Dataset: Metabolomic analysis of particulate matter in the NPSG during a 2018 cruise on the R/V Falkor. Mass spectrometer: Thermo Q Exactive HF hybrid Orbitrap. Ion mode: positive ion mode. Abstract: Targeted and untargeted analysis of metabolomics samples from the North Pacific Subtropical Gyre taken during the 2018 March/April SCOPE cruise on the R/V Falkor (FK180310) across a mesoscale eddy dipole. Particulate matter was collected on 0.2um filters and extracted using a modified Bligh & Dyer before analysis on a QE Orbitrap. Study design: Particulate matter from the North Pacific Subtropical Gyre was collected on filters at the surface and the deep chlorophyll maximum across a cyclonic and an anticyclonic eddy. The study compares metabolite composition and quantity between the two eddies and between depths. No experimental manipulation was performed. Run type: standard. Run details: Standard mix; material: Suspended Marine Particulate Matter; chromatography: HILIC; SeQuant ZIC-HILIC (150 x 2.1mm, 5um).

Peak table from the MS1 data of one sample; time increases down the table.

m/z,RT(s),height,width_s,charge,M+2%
227.288,637,4.7e4,15,-,-
106.038,637,4.1e4,14,-,-
171.076,638,1.4e5,11,-,-
183.994,638,4.1e4,6,-,-
438.998,638,4.1e4,17,-,-
210.072,639,2.3e5,12,-,-
148.074,639,9.0e4,9,-,-
228.123,639,7.4e4,26,-,-
223.133,639,7.3e4,99,-,-
102.055,639,7.2e4,11,-,-
96.958,639,3.6e4,6,-,-
224.037,640,9.2e4,213,-,-
542.940,640,6.2e4,23,-,-
137.132,640,4.0e4,6,-,-
85.029,641,9.7e4,14,-,-
184.083,641,8.1e4,14,-,-
365.093,641,6.5e4,11,-,-
64.016,642,4.9e4,195,-,-
239.164,642,3.8e4,6,-,-
168.044,643,2.3e5,212,-,-
97.029,643,5.4e4,12,-,-
228.019,643,4.6e4,8,-,-
360.150,643,2.2e5,13,-,-
332.083,643,2.0e5,12,-,-
377.133,643,1.4e5,13,-,-
199.006,643,1.2e5,244,-,-
182.024,643,9.7e4,160,-,-
291.069,643,9.5e4,13,-,-
127.039,643,6.4e4,9,-,-
377.146,643,6.3e4,12,-,-
152.107,643,4.7e4,82,-,-
89.042,643,4.5e4,6,-,-
269.175,643,4.3e4,7,-,-
269.125,643,3.9e4,11,-,-
127.112,643,3.8e4,10,-,-
167.047,644,1.6e5,194,-,-
145.049,644,7.2e4,16,-,-
177.127,644,5.9e4,49,-,-
143.070,644,5.1e4,116,-,-
183.036,644,5.0e4,14,-,-
210.081,645,1.1e5,20,-,-
371.187,645,8.6e4,12,-,-
139.988,645,8.0e4,110,-,-
123.092,645,5.8e4,208,-,-
129.066,645,5.6e4,83,-,-
112.087,645,5.1e4,25,-,-
439.995,645,5.1e4,9,-,-
337.153,645,4.6e4,6,-,-
151.070,645,4.6e4,9,-,-
382.244,645,4.2e4,13,-,-
179.143,645,4.2e4,33,-,-
172.097,645,3.9e4,12,-,-
366.212,645,3.8e4,6,-,-
204.123,646,2.3e5,25,-,-
491.224,646,5.2e4,14,-,-
85.065,646,4.3e4,14,-,-
253.180,646,3.5e4,4,-,-
243.016,647,6.7e4,44,-,-
99.041,647,5.9e4,25,-,-
130.098,647,5.4e4,22,-,-
246.134,647,5.0e4,29,-,-
172.116,647,4.4e4,17,-,-
223.063,648,1.2e5,10,-,-
73.077,648,6.5e4,70,-,-
273.133,648,5.4e4,19,-,-
227.287,648,4.1e4,6,-,-
245.139,648,4.0e4,14,-,-
253.056,648,3.8e4,4,-,-
112.040,648,3.6e4,7,-,-
133.061,649,2.0e5,11,-,-
397.971,649,7.3e4,242,-,-
122.072,649,7.1e4,68,-,-
150.091,649,6.0e4,273,-,-
152.047,649,4.6e4,10,-,-
350.181,649,4.3e4,14,-,-
284.295,650,4.7e4,14,-,-
396.037,650,4.5e4,23,-,-
157.028,651,7.4e4,245,-,-
87.045,652,1.4e5,19,-,-
263.106,652,7.0e4,14,-,-
647.883,652,5.1e4,15,-,-
197.081,652,4.3e4,7,-,-
222.170,652,4.2e4,28,-,-
192.954,652,4.0e4,18,-,-
182.044,652,1.5e5,51,-,-
270.011,652,1.4e5,242,-,-
189.076,652,9.6e4,78,-,-
169.134,652,5.6e4,22,-,-
93.041,652,4.9e4,169,-,-
180.102,652,4.5e4,35,-,-
245.600,653,1.8e5,13,-,-
216.123,653,1.8e5,14,-,-
228.123,653,4.4e4,14,-,-
105.074,654,5.1e4,12,-,-
163.033,654,4.9e4,61,-,-
117.102,654,4.7e4,9,-,-
306.155,654,4.3e4,11,-,-
202.180,654,4.0e4,26,-,-
151.123,654,3.7e4,5,-,-
239.164,654,3.5e4,8,-,-
179.072,655,5.9e4,10,-,-
649.883,655,4.1e4,10,-,-
195.974,655,4.0e4,7,-,-
122.968,656,1.1e5,8,-,-
218.102,656,5.0e4,11,-,-
99.532,656,4.1e4,8,-,-
134.118,656,3.6e4,12,-,-
116.988,657,1.1e5,202,-,-
98.978,657,7.5e4,123,-,-
167.071,657,6.0e4,38,-,-
162.984,657,5.9e4,62,-,-
302.196,657,4.5e4,9,-,-
222.149,657,4.0e4,14,-,-
233.915,659,1.1e5,251,-,-
308.990,659,9.3e4,218,-,-
217.006,659,4.8e4,44,-,-
96.958,659,4.0e4,14,-,-
396.037,659,3.5e4,9,-,-
118.062,660,2.3e5,13,-,-
143.011,660,7.7e4,243,-,-
185.154,660,5.2e4,11,-,-
290.269,660,5.1e4,34,-,-
135.102,660,4.8e4,13,-,-
248.095,660,4.8e4,6,-,-
149.133,660,3.7e4,6,-,-
161.014,660,3.7e4,8,-,-
175.112,660,3.6e4,10,-,-
72.045,660,3.5e4,10,-,-
272.149,660,3.4e4,14,-,-
83.050,661,4.9e4,20,-,-
227.287,661,4.2e4,23,-,-
256.263,662,5.2e4,10,-,-
151.035,662,4.9e4,80,-,-
246.134,662,4.8e4,13,-,-
496.918,662,4.1e4,12,-,-
98.069,662,3.6e4,5,-,-
143.107,662,3.4e4,5,-,-
234.185,662,3.3e4,14,-,-
201.039,662,2.0e5,245,-,-
123.394,662,5.3e4,20,-,-
119.090,662,5.1e4,57,-,-
231.123,662,4.4e4,11,-,-
172.097,662,4.3e4,26,-,-
152.047,662,3.7e4,6,-,-
115.964,662,3.7e4,4,-,-
147.113,663,4.1e4,18,-,-
163.133,663,3.8e4,8,-,-
180.062,664,8.5e4,12,-,-
503.912,664,6.5e4,41,-,-
177.091,664,4.7e4,29,-,-
210.097,664,4.7e4,11,-,-
269.175,664,3.9e4,14,-,-
244.191,664,3.6e4,9,-,-
106.050,665,1.9e5,11,-,-
76.040,665,1.2e5,13,-,-
266.123,665,6.8e4,19,-,-
273.133,665,3.9e4,9,-,-
228.019,665,3.8e4,11,-,-
151.123,666,3.8e4,10,-,-
146.129,666,3.5e4,13,-,-
228.232,667,4.1e4,12,-,-
142.123,667,3.7e4,16,-,-
218.102,668,4.8e4,11,-,-
88.040,668,4.4e4,9,-,-
117.102,669,3.6e4,6,-,-
112.087,669,3.5e4,11,-,-
126.035,670,6.9e4,173,-,-
212.074,670,4.7e4,25,-,-
136.076,670,4.2e4,17,-,-
502.915,670,4.2e4,37,-,-
320.170,670,3.9e4,29,-,-
354.978,670,3.9e4,9,-,-
271.008,671,1.6e5,243,-,-
105.111,671,6.5e4,14,-,-
195.974,671,4.6e4,5,-,-
302.196,671,3.6e4,7,-,-
316.000,671,4.5e4,35,-,-
439.995,671,4.3e4,14,-,-
203.092,671,3.4e4,5,-,-
416.051,672,6.1e4,15,-,-
116.118,672,5.5e4,72,-,-
100.087,672,5.1e4,76,-,-
168.102,672,5.1e4,29,-,-
207.073,672,4.7e4,20,-,-
152.047,672,4.0e4,39,-,-
454.961,673,5.6e4,112,-,-
115.123,673,5.2e4,143,-,-
353.981,673,4.8e4,57,-,-
178.123,673,4.5e4,47,-,-
496.918,673,3.6e4,13,-,-
99.532,674,4.9e4,47,-,-
200.042,675,1.6e5,245,-,-
97.040,675,3.5e4,6,-,-
350.017,675,3.3e4,10,-,-
167.154,676,6.7e4,191,-,-
649.882,676,5.0e4,6,-,-
199.133,676,4.7e4,39,-,-
364.197,676,4.4e4,8,-,-
284.295,676,4.3e4,24,-,-
98.069,676,3.9e4,14,-,-
